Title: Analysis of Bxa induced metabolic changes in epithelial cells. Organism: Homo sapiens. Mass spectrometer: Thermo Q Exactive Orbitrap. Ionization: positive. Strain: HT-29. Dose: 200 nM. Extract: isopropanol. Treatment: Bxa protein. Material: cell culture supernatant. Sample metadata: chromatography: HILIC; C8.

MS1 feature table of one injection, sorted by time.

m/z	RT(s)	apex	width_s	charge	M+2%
181.108	439	3.7e4	3	-	-
163.133	439	9.2e4	16	-	-
689.560	439	4.9e4	2	1	9
711.542	440	2.7e4	4	1	-
158.960	440	2.9e4	2	-	-
159.967	440	1.2e5	2	-	-
144.063	441	1.5e5	3	-	-
158.960	441	5.4e4	2	-	-
540.890	441	2.2e4	9	-	-
608.877	441	2.0e4	8	-	-
393.298	441	1.8e4	8	-	-
159.967	442	1.8e5	5	-	-
144.063	442	1.4e5	2	1	-
135.003	442	6.7e4	7	-	-
600.883	442	5.8e4	4	-	-
216.923	442	3.9e4	6	-	-
122.084	442	2.3e4	4	-	-
472.902	442	2.1e4	10	-	-
703.366	442	1.0e5	5	1	-
226.742	442	2.5e4	3	-	-
406.953	442	2.1e4	6	-	-
737.359	442	1.4e5	4	1	-
771.353	442	1.1e5	5	1	-
70.542	442	7.9e4	5	-	-
669.372	442	7.1e4	4	2	-
70.542	442	6.6e4	5	-	-
78.096	442	5.7e4	5	-	-
78.096	442	4.8e4	5	-	-
85.650	442	4.1e4	5	-	-
635.378	442	3.7e4	5	-	-
85.651	442	3.5e4	5	-	-
227.162	442	2.6e4	2	-	-
93.204	442	2.1e4	5	-	-
185.115	443	1.6e5	4	-	-
226.743	443	2.1e4	5	-	-
170.081	443	2.1e5	3	-	-
236.072	443	1.2e5	7	1	-
270.978	443	1.1e5	6	-	-
474.941	443	2.8e4	5	-	-
173.453	443	2.2e4	4	-	-
107.728	443	1.9e4	6	-	-
160.968	443	6.9e4	6	-	-
228.018	443	2.2e4	4	-	-
225.892	443	2.1e4	3	-	-
227.160	444	2.0e4	3	-	-
157.083	444	1.9e4	6	-	-
226.933	445	2.2e4	5	-	-
176.066	447	1.5e5	2	-	-
74.096	447	7.1e4	3	-	-
250.178	447	3.5e4	4	1	-
192.063	447	3.2e4	5	-	-
165.113	447	2.5e4	5	-	-
284.134	447	1.9e4	3	-	-
451.216	447	1.8e4	2	1	-
102.128	448	1.9e5	4	1	-
172.094	448	6.2e4	5	1	-
377.080	448	4.7e4	2	-	-
289.090	448	3.7e4	2	-	-
355.098	448	3.3e4	2	1	-
445.068	448	2.3e4	3	-	-
446.260	448	1.9e4	2	-	-
152.071	448	1.1e5	3	-	-
333.116	448	9.2e4	2	1	16
328.161	448	8.5e4	2	1	-
495.242	448	3.3e4	2	1	-
162.076	448	3.0e4	5	-	-
377.142	448	1.4e5	2	1	-
171.084	448	1.3e5	4	1	-
74.096	448	8.1e4	3	1	-
490.286	448	3.3e4	2	1	-
740.989	448	3.1e4	3	1	-
202.180	448	3.0e4	3	-	-
283.127	448	1.9e4	3	-	-
537.027	449	1.8e5	3	1	3
489.094	449	1.7e5	2	1	4
372.187	449	1.5e5	2	1	-
421.106	449	1.5e5	2	1	-
605.015	449	1.1e5	3	1	-
399.124	449	7.0e4	2	1	-
401.052	449	6.2e4	3	1	-
673.002	449	5.5e4	2	1	-
150.058	449	3.8e4	17	1	-
557.081	449	3.7e4	2	1	-
274.201	449	2.6e4	3	-	-
198.185	449	1.9e5	2	-	-
421.169	449	1.4e5	2	1	-
416.213	449	1.4e5	2	1	-
465.132	449	7.5e4	2	1	-
533.120	449	4.7e4	2	1	-
443.150	449	4.7e4	2	1	-
261.145	449	3.6e4	3	-	-
539.268	449	1.8e4	2	-	-
329.146	449	1.4e5	2	1	-
196.170	449	1.3e5	5	-	-
174.124	449	1.2e5	2	1	-
441.097	449	3.8e4	2	-	-
534.313	449	3.3e4	2	1	-
509.085	449	2.8e4	2	-	-
254.111	450	1.2e5	3	1	-
351.128	450	1.2e5	2	1	-
